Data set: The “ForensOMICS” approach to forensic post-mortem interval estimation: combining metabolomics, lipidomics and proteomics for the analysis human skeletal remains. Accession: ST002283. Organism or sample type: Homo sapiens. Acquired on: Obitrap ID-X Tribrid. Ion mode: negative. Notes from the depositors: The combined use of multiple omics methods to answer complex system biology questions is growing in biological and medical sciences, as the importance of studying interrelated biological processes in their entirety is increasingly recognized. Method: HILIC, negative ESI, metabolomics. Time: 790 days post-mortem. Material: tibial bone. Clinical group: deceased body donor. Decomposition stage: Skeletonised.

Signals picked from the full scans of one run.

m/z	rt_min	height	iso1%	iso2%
708.366	1.66	7.0e4	-	-
809.416	1.66	6.8e4	-	-
752.393	1.66	6.6e4	-	-
648.299	1.66	6.6e4	-	-
636.295	1.66	6.1e4	-	-
468.207	1.67	1.3e5	-	-
487.251	1.67	1.1e5	-	-
438.234	1.67	1.1e5	-	-
410.166	1.67	1.1e5	-	-
432.163	1.67	1.1e5	-	-
679.340	1.67	1.1e5	-	-
538.262	1.67	1.0e5	-	-
663.346	1.67	1.0e5	-	-
750.377	1.67	9.9e4	-	-
401.166	1.67	9.9e4	-	-
501.230	1.67	9.8e4	-	-
669.355	1.67	9.7e4	-	-
372.187	1.67	9.6e4	-	-
425.214	1.67	9.6e4	-	-
380.192	1.67	9.2e4	-	-
500.234	1.67	8.7e4	-	-
387.150	1.67	8.6e4	-	-
641.326	1.67	8.6e4	-	-
710.384	1.67	8.6e4	-	-
441.245	1.67	8.5e4	-	-
764.357	1.67	8.5e4	-	-
394.171	1.67	8.5e4	-	-
353.232	1.67	8.5e4	-	-
649.331	1.67	8.5e4	-	-
436.181	1.67	8.4e4	-	-
719.336	1.67	8.2e4	-	-
762.377	1.67	8.0e4	-	-
458.986	1.67	7.8e4	-	-
406.184	1.67	7.5e4	-	-
427.142	1.67	7.2e4	-	-
657.354	1.67	6.8e4	-	-
583.270	1.67	6.5e4	-	-
639.343	1.67	6.3e4	-	-
451.230	1.67	5.8e4	-	-
458.204	1.67	4.8e4	-	-
